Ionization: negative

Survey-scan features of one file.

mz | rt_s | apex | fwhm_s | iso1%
557.016 | 270 | 1.7e2 | 3 | -
283.994 | 270 | 1.0e2 | 3 | -
331.022 | 270 | 9.3e1 | 2 | -
875.169 | 270 | 9.2e1 | 4 | -
1488.116 | 270 | 7.8e1 | 2 | 109
511.060 | 270 | 7.6e1 | 4 | -
447.042 | 271 | 2.1e3 | 3 | -
479.055 | 271 | 1.8e3 | 4 | 41
449.059 | 271 | 5.4e2 | 3 | -
1025.267 | 271 | 1.5e2 | 3 | 38
979.089 | 271 | 1.5e2 | 3 | 56
977.111 | 271 | 1.4e2 | 4 | 41
259.012 | 271 | 1.1e2 | 3 | -
993.086 | 271 | 8.5e1 | 2 | -
547.991 | 271 | 7.8e1 | 5 | -
464.067 | 272 | 3.0e2 | 4 | -
431.188 | 274 | 4.9e2 | 3 | 24
530.104 | 274 | 1.7e2 | 3 | -
510.047 | 274 | 9.6e1 | 4 | -
485.108 | 274 | 8.0e1 | 3 | -
753.216 | 275 | 1.1e2 | 6 | -
577.134 | 277 | 5.6e3 | 4 | -
578.152 | 277 | 2.1e3 | 4 | 26
1155.314 | 277 | 2.3e2 | 3 | 60
676.071 | 277 | 3.0e2 | 4 | -
677.074 | 277 | 2.7e2 | 4 | 32
675.112 | 277 | 1.3e2 | 3 | -
959.370 | 279 | 3.7e2 | 4 | 52
975.364 | 279 | 1.9e2 | 5 | 49
385.113 | 279 | 1.5e2 | 4 | -
565.188 | 280 | 2.7e2 | 4 | 33
607.154 | 281 | 1.3e2 | 3 | -
620.114 | 281 | 1.1e2 | 4 | -
521.196 | 282 | 3.7e2 | 4 | -
329.136 | 282 | 3.4e2 | 4 | 22
781.286 | 283 | 2.1e2 | 4 | 39
235.096 | 286 | 9.4e1 | 4 | -
717.268 | 287 | 1.3e2 | 9 | 39
533.161 | 287 | 2.4e2 | 4 | 30
353.099 | 288 | 1.2e2 | 4 | 29
341.106 | 288 | 2.2e2 | 4 | 24
193.050 | 288 | 1.1e2 | 8 | -
389.121 | 289 | 3.1e2 | 3 | 22
387.163 | 289 | 9.5e1 | 4 | -
753.226 | 290 | 9.8e1 | 5 | 45
474.140 | 292 | 1.9e2 | 3 | 23
505.132 | 293 | 1.8e2 | 3 | 29
510.186 | 293 | 1.1e2 | 4 | 19
309.100 | 293 | 1.5e2 | 4 | -
438.983 | 294 | 4.4e2 | 4 | 30
735.067 | 294 | 3.5e2 | 4 | 30
149.023 | 294 | 2.3e2 | 9 | -
165.051 | 294 | 1.6e2 | 5 | -
1073.145 | 294 | 1.3e2 | 4 | 56
728.061 | 294 | 1.3e2 | 5 | 56
440.965 | 294 | 1.1e2 | 5 | -
209.042 | 294 | 1.0e2 | 4 | -
745.058 | 294 | 7.5e1 | 4 | 42
223.036 | 294 | 2.3e3 | 3 | -
732.052 | 294 | 2.2e3 | 5 | 63
339.067 | 294 | 1.6e3 | 4 | -
679.141 | 294 | 9.5e2 | 4 | 33
164.039 | 294 | 9.4e2 | 4 | -
224.061 | 294 | 8.4e2 | 4 | -
703.103 | 294 | 5.5e2 | 5 | 30
208.032 | 294 | 5.4e2 | 4 | -
179.067 | 294 | 4.6e2 | 5 | 14
115.001 | 294 | 4.0e2 | 4 | -
223.412 | 294 | 3.8e2 | 3 | -
340.075 | 294 | 2.7e2 | 4 | -
222.051 | 294 | 2.7e2 | 4 | -
149.021 | 294 | 2.4e2 | 4 | -
649.171 | 294 | 2.3e2 | 8 | 32
223.510 | 294 | 1.9e2 | 3 | -
165.049 | 294 | 1.8e2 | 6 | -
445.110 | 294 | 1.6e2 | 4 | -
741.059 | 294 | 1.6e2 | 5 | 52
436.961 | 294 | 1.4e2 | 5 | -
711.135 | 294 | 1.3e2 | 3 | -
163.038 | 294 | 1.0e2 | 4 | -
178.062 | 294 | 9.5e1 | 8 | -
239.059 | 294 | 8.5e1 | 4 | -
147.043 | 294 | 8.5e1 | 5 | -
677.125 | 295 | 3.2e3 | 4 | 34
427.098 | 295 | 6.7e2 | 5 | -
730.046 | 295 | 4.7e2 | 9 | -
731.049 | 295 | 3.9e2 | 5 | -
701.121 | 295 | 2.9e2 | 4 | 48
401.122 | 295 | 2.2e2 | 5 | -
428.106 | 295 | 1.7e2 | 4 | 28
561.117 | 295 | 1.6e2 | 6 | 39
1071.137 | 295 | 1.1e2 | 4 | 69
338.063 | 295 | 9.8e1 | 4 | -
392.972 | 295 | 9.7e1 | 6 | -
1070.122 | 295 | 9.5e1 | 5 | -
695.139 | 295 | 8.5e1 | 4 | 56
718.099 | 295 | 7.6e1 | 3 | -
517.131 | 295 | 2.2e2 | 5 | 29
807.306 | 295 | 1.0e2 | 4 | 51
483.991 | 297 | 2.0e2 | 7 | -
164.041 | 299 | 7.4e2 | 5 | -
465.933 | 299 | 1.3e2 | 8 | 20
533.161 | 299 | 1.3e2 | 4 | 36
394.977 | 299 | 9.9e1 | 5 | -
392.976 | 299 | 9.5e1 | 4 | -
133.010 | 299 | 9.6e2 | 5 | -
526.004 | 299 | 8.6e1 | 5 | -
463.932 | 300 | 1.8e2 | 10 | -
494.064 | 301 | 3.0e3 | 4 | -
495.076 | 301 | 8.4e2 | 4 | -
496.075 | 301 | 5.0e2 | 4 | 22
416.100 | 302 | 7.6e1 | 4 | -
357.131 | 304 | 2.8e2 | 4 | 28
519.182 | 304 | 1.2e2 | 3 | 37
389.122 | 305 | 1.4e2 | 7 | 15
207.026 | 305 | 8.4e1 | 5 | -
416.095 | 307 | 1.5e3 | 4 | -
417.106 | 307 | 3.5e2 | 4 | -
418.101 | 307 | 2.4e2 | 4 | -
514.114 | 309 | 7.7e1 | 4 | -
235.096 | 312 | 1.1e2 | 3 | -
533.162 | 312 | 1.2e2 | 5 | -
353.102 | 312 | 1.2e2 | 3 | -
500.152 | 316 | 8.2e1 | 5 | -
462.069 | 317 | 3.8e3 | 3 | -
464.082 | 317 | 1.1e3 | 4 | -
561.002 | 317 | 1.4e2 | 4 | 31
501.160 | 317 | 8.6e1 | 4 | 30
478.081 | 317 | 1.1e3 | 6 | 20
561.007 | 317 | 1.2e2 | 5 | 36
465.093 | 318 | 1.9e2 | 4 | -
466.085 | 318 | 8.7e1 | 3 | -
419.129 | 320 | 8.2e1 | 5 | -
235.097 | 321 | 1.2e2 | 4 | -
439.157 | 321 | 1.2e2 | 6 | 25
821.312 | 321 | 1.5e2 | 6 | 58
837.313 | 321 | 1.2e2 | 5 | 45
500.151 | 325 | 1.3e2 | 4 | 38
385.144 | 325 | 8.0e1 | 4 | -
419.087 | 326 | 9.9e1 | 4 | -
691.088 | 326 | 9.8e1 | 6 | -
591.161 | 326 | 2.0e3 | 5 | 35
736.084 | 326 | 1.1e2 | 5 | -
225.111 | 339 | 1.3e2 | 6 | 19
591.162 | 345 | 1.5e3 | 6 | 29
736.092 | 345 | 1.2e2 | 6 | -
807.301 | 346 | 2.0e2 | 6 | 52
367.101 | 347 | 7.6e1 | 6 | -
430.116 | 356 | 2.6e2 | 6 | 23
521.329 | 356 | 7.5e1 | 8 | -
477.098 | 359 | 1.6e3 | 7 | -
479.109 | 359 | 2.6e2 | 7 | -
480.100 | 359 | 1.2e2 | 6 | -
476.079 | 360 | 4.4e3 | 5 | -
478.098 | 360 | 1.5e3 | 6 | -
575.020 | 360 | 2.0e2 | 6 | -
480.106 | 360 | 1.1e2 | 7 | -
492.095 | 360 | 1.2e3 | 8 | -
494.099 | 361 | 2.4e2 | 6 | 23
353.101 | 361 | 1.3e2 | 4 | 24
493.099 | 363 | 2.7e2 | 8 | -
353.097 | 364 | 1.1e2 | 3 | -
591.166 | 371 | 2.9e2 | 19 | 29
444.131 | 401 | 4.1e2 | 10 | 19
116.927 | 439 | 8.9e1 | 113 | -
458.149 | 443 | 1.0e2 | 14 | -
530.084 | 536 | 2.6e2 | 20 | 31
530.088 | 559 | 1.4e2 | 9 | 32
197.807 | 609 | 8.0e1 | 34 | -
197.807 | 679 | 8.2e1 | 41 | -
265.146 | 694 | 1.1e2 | 36 | 20
197.807 | 705 | 7.6e1 | 21 | -
170.833 | 760 | 7.8e1 | 57 | -
170.834 | 779 | 9.3e1 | 43 | -
485.282 | 781 | 9.6e1 | 29 | 34
172.831 | 784 | 7.9e1 | 34 | -
263.164 | 787 | 9.3e1 | 12 | -
485.275 | 792 | 9.9e1 | 6 | -
263.163 | 794 | 1.1e2 | 6 | -
170.833 | 841 | 1.1e2 | 108 | -
172.831 | 847 | 9.6e1 | 86 | -
655.419 | 877 | 1.3e2 | 9 | -
681.296 | 882 | 1.1e2 | 8 | 54
134.893 | 906 | 7.7e1 | 20 | -
395.258 | 912 | 1.3e2 | 7 | -
405.266 | 914 | 9.5e1 | 15 | 27
116.924 | 921 | 3.2e2 | 106 | -
405.264 | 927 | 1.0e2 | 15 | -
627.438 | 930 | 1.4e2 | 18 | 47
901.674 | 931 | 7.8e1 | 17 | -
901.662 | 937 | 8.7e1 | 9 | -
492.102 | 948 | 8.0e1 | 4 | -
494.101 | 949 | 9.8e1 | 17 | -
453.333 | 957 | 7.8e1 | 8 | -
467.312 | 957 | 3.6e2 | 8 | 35
656.512 | 961 | 1.1e2 | 6 | -
903.677 | 961 | 9.0e1 | 14 | -
199.805 | 962 | 8.0e1 | 12 | -
134.893 | 962 | 1.2e2 | 50 | -
655.503 | 965 | 2.4e2 | 16 | -
405.264 | 966 | 1.3e2 | 32 | -
200.856 | 967 | 7.8e1 | 32 | -
656.507 | 967 | 1.3e2 | 15 | 35
481.332 | 971 | 1.5e2 | 7 | 35
467.319 | 973 | 9.8e1 | 12 | -
683.498 | 975 | 1.6e3 | 15 | 51
808.367 | 975 | 1.9e2 | 15 | 55
627.439 | 975 | 8.4e1 | 6 | 46
197.807 | 976 | 1.4e2 | 56 | -
810.367 | 976 | 1.6e2 | 15 | 50
901.669 | 977 | 3.2e2 | 68 | -
903.672 | 978 | 1.1e2 | 41 | -
405.265 | 979 | 1.4e2 | 38 | -
572.424 | 980 | 1.3e3 | 17 | -
162.838 | 980 | 1.3e2 | 53 | -
495.341 | 981 | 1.1e2 | 4 | -
887.682 | 981 | 9.2e1 | 46 | -
902.672 | 982 | 2.0e2 | 40 | -
160.841 | 982 | 1.3e2 | 56 | -
573.431 | 982 | 5.3e2 | 18 | 23
195.810 | 982 | 1.2e2 | 38 | -
669.504 | 984 | 7.6e1 | 11 | -
423.323 | 986 | 1.1e2 | 3 | -
495.309 | 987 | 5.8e2 | 5 | 30
496.311 | 987 | 2.2e2 | 5 | 29
195.808 | 988 | 1.0e2 | 6 | -
711.499 | 989 | 1.5e2 | 8 | 54
713.487 | 989 | 1.2e2 | 7 | -
613.457 | 990 | 1.2e2 | 12 | -
509.339 | 991 | 8.9e1 | 4 | -
712.490 | 991 | 8.1e1 | 6 | -
523.340 | 991 | 2.0e2 | 5 | -
713.480 | 992 | 1.0e2 | 3 | -
496.320 | 992 | 9.1e1 | 6 | -
902.677 | 993 | 1.8e2 | 30 | -
697.487 | 993 | 9.7e1 | 13 | 50
451.314 | 995 | 1.4e3 | 5 | 35
467.343 | 997 | 2.2e2 | 5 | 34
697.494 | 1000 | 8.7e1 | 4 | -
195.810 | 1000 | 1.0e2 | 17 | -
887.685 | 1001 | 8.6e1 | 10 | 68
467.334 | 1001 | 1.2e2 | 4 | -
1133.829 | 1002 | 9.2e1 | 12 | 76
669.494 | 1002 | 8.7e1 | 16 | 61
405.266 | 1006 | 1.5e2 | 26 | -
789.548 | 1007 | 9.5e1 | 14 | 59
1135.828 | 1007 | 7.6e1 | 12 | 52
915.672 | 1007 | 1.3e2 | 32 | -
671.500 | 1009 | 1.0e2 | 10 | -
685.505 | 1009 | 8.8e1 | 5 | -
452.323 | 1009 | 8.4e1 | 4 | -
697.499 | 1010 | 1.7e2 | 18 | 68
655.492 | 1011 | 9.1e1 | 8 | -
917.667 | 1011 | 8.0e1 | 5 | -
903.682 | 1011 | 7.8e1 | 8 | -
685.495 | 1011 | 1.1e2 | 5 | -
467.333 | 1011 | 9.2e1 | 8 | -
495.323 | 1011 | 8.0e1 | 7 | -
1050.786 | 1012 | 7.8e1 | 8 | -
669.512 | 1012 | 1.6e2 | 8 | 49
452.329 | 1012 | 7.5e1 | 7 | -
195.812 | 1013 | 8.1e1 | 6 | -
437.337 | 1014 | 7.1e2 | 5 | 36
481.349 | 1014 | 9.7e1 | 3 | 37
903.670 | 1016 | 8.3e1 | 23 | -
577.441 | 1017 | 8.7e1 | 8 | 44
917.681 | 1018 | 8.0e1 | 5 | -
495.339 | 1021 | 3.0e2 | 6 | 33
1063.793 | 1022 | 1.8e2 | 51 | -
902.670 | 1022 | 1.4e2 | 9 | -
859.587 | 1022 | 9.1e1 | 8 | 57
1050.786 | 1022 | 8.4e1 | 6 | 57
465.324 | 1023 | 2.5e3 | 4 | -
466.334 | 1023 | 1.0e3 | 5 | 25
684.504 | 1023 | 1.8e2 | 24 | -
887.674 | 1023 | 9.9e1 | 19 | -
1105.821 | 1023 | 8.1e1 | 21 | -
573.434 | 1023 | 7.8e1 | 4 | -
697.509 | 1023 | 3.9e2 | 7 | 51
195.808 | 1023 | 9.3e1 | 8 | -
699.497 | 1024 | 3.9e2 | 7 | 49
1064.798 | 1024 | 1.5e2 | 41 | -
452.406 | 1024 | 1.2e2 | 4 | -
1049.787 | 1024 | 1.1e2 | 32 | -
479.313 | 1025 | 6.3e2 | 4 | 37
100.930 | 1026 | 2.7e2 | 113 | -
200.856 | 1026 | 1.2e2 | 41 | -
887.685 | 1026 | 1.0e2 | 4 | -
1050.800 | 1026 | 8.3e1 | 3 | -
199.851 | 1026 | 7.8e1 | 16 | -
481.327 | 1028 | 7.2e2 | 7 | 32
915.678 | 1028 | 1.6e2 | 22 | -
787.529 | 1028 | 1.1e2 | 8 | 54
571.377 | 1029 | 9.6e1 | 4 | -
405.265 | 1030 | 1.7e2 | 19 | 24
698.502 | 1030 | 7.9e1 | 10 | -
495.337 | 1030 | 7.9e1 | 7 | -
451.348 | 1031 | 8.0e2 | 3 | -
527.442 | 1032 | 2.8e2 | 11 | 40
669.516 | 1034 | 1.4e3 | 7 | 49
479.345 | 1035 | 2.3e2 | 4 | -
144.922 | 1036 | 7.5e1 | 42 | -
112.984 | 1038 | 1.0e2 | 92 | -
1106.815 | 1039 | 7.5e1 | 13 | -
405.271 | 1041 | 1.4e2 | 4 | -
697.511 | 1042 | 7.1e2 | 7 | 47
919.672 | 1042 | 8.0e1 | 18 | -
902.670 | 1043 | 1.2e2 | 8 | -
195.809 | 1043 | 1.0e2 | 28 | -
1105.811 | 1043 | 8.5e1 | 7 | -
889.666 | 1043 | 7.5e1 | 19 | -
899.644 | 1043 | 7.5e1 | 4 | -
115.915 | 1044 | 4.5e2 | 156 | -
685.497 | 1044 | 7.5e1 | 8 | -
467.317 | 1044 | 1.4e2 | 5 | 33
641.487 | 1044 | 1.0e2 | 8 | -
915.661 | 1047 | 3.6e2 | 17 | -
885.670 | 1047 | 2.9e2 | 14 | 67
917.666 | 1047 | 2.0e2 | 15 | 43
197.807 | 1048 | 1.4e2 | 47 | -
916.665 | 1049 | 2.4e2 | 18 | -
918.661 | 1049 | 9.4e1 | 8 | -
467.317 | 1049 | 8.4e1 | 7 | -
887.664 | 1050 | 2.6e2 | 9 | 57
1135.825 | 1050 | 1.8e2 | 48 | -
1133.819 | 1051 | 4.0e2 | 40 | -
699.497 | 1051 | 7.7e1 | 3 | -
1136.826 | 1051 | 8.8e1 | 24 | -
713.503 | 1051 | 7.8e1 | 15 | -
451.330 | 1051 | 7.5e1 | 6 | -
465.353 | 1052 | 2.5e2 | 4 | -
929.671 | 1052 | 8.4e1 | 10 | -
684.496 | 1052 | 8.2e1 | 8 | -
1134.822 | 1053 | 3.4e2 | 39 | -
1105.824 | 1053 | 1.3e2 | 11 | -
195.811 | 1053 | 8.0e1 | 14 | -
669.488 | 1054 | 8.2e2 | 7 | 53
465.347 | 1056 | 1.1e2 | 4 | -
685.512 | 1056 | 3.6e2 | 7 | 48
223.799 | 1056 | 8.7e1 | 6 | -
123.901 | 1056 | 8.1e1 | 4 | -
132.868 | 1057 | 1.7e2 | 7 | -
134.862 | 1057 | 1.6e2 | 4 | -
529.421 | 1058 | 1.7e2 | 7 | -
405.264 | 1058 | 1.1e2 | 18 | -
887.674 | 1060 | 1.6e2 | 6 | -
136.890 | 1061 | 2.2e2 | 47 | -
719.471 | 1061 | 1.4e2 | 5 | 51
697.477 | 1061 | 1.8e3 | 5 | 47
670.508 | 1061 | 1.2e2 | 3 | -
134.890 | 1062 | 4.4e2 | 49 | -
902.681 | 1063 | 1.8e2 | 47 | -
613.428 | 1064 | 9.9e1 | 8 | 56
719.462 | 1064 | 9.2e1 | 2 | -
1107.830 | 1064 | 8.2e1 | 12 | -
135.894 | 1065 | 7.6e1 | 19 | -
887.682 | 1066 | 2.8e2 | 7 | -
1105.817 | 1066 | 2.1e2 | 15 | 85
903.678 | 1066 | 1.0e2 | 35 | -
684.507 | 1066 | 8.7e1 | 14 | -
263.165 | 1066 | 8.4e1 | 13 | -
184.856 | 1069 | 6.3e2 | 3 | -
146.900 | 1069 | 5.0e2 | 2 | 15
157.931 | 1069 | 7.9e1 | 2 | -
103.912 | 1069 | 7.5e1 | 3 | -
170.827 | 1070 | 1.1e3 | 2 | -
168.833 | 1070 | 8.4e2 | 3 | -
174.826 | 1070 | 5.5e2 | 3 | -
140.866 | 1070 | 3.5e2 | 2 | -
137.875 | 1070 | 1.0e2 | 2 | -
173.835 | 1070 | 7.6e1 | 4 | -
316.728 | 1070 | 1.3e2 | 4 | -
141.868 | 1071 | 1.0e2 | 5 | -
115.920 | 1071 | 8.0e1 | 2 | -
241.793 | 1071 | 1.2e2 | 4 | -
302.713 | 1071 | 8.6e1 | 4 | -
197.792 | 1072 | 1.2e3 | 2 | -
195.796 | 1072 | 1.1e3 | 2 | -
160.830 | 1072 | 1.0e3 | 2 | -
193.814 | 1072 | 1.6e2 | 4 | -
304.703 | 1072 | 1.2e2 | 4 | -
198.811 | 1072 | 7.5e1 | 4 | -
199.795 | 1072 | 9.3e2 | 2 | -
162.828 | 1072 | 9.2e2 | 2 | -
201.800 | 1072 | 3.3e2 | 3 | -
158.845 | 1072 | 1.6e2 | 3 | -
166.833 | 1072 | 8.7e1 | 5 | -
269.738 | 1073 | 8.9e1 | 3 | -
125.873 | 1075 | 1.6e2 | 8 | -
127.870 | 1075 | 1.1e2 | 8 | -
128.877 | 1075 | 7.7e1 | 9 | -
126.880 | 1075 | 1.2e2 | 7 | -
307.852 | 1080 | 8.3e1 | 13 | -
190.926 | 1080 | 1.1e2 | 19 | -
180.896 | 1080 | 7.5e1 | 13 | -
102.948 | 1081 | 1.2e2 | 23 | -
146.936 | 1081 | 8.4e1 | 22 | -
263.865 | 1082 | 9.3e1 | 16 | -
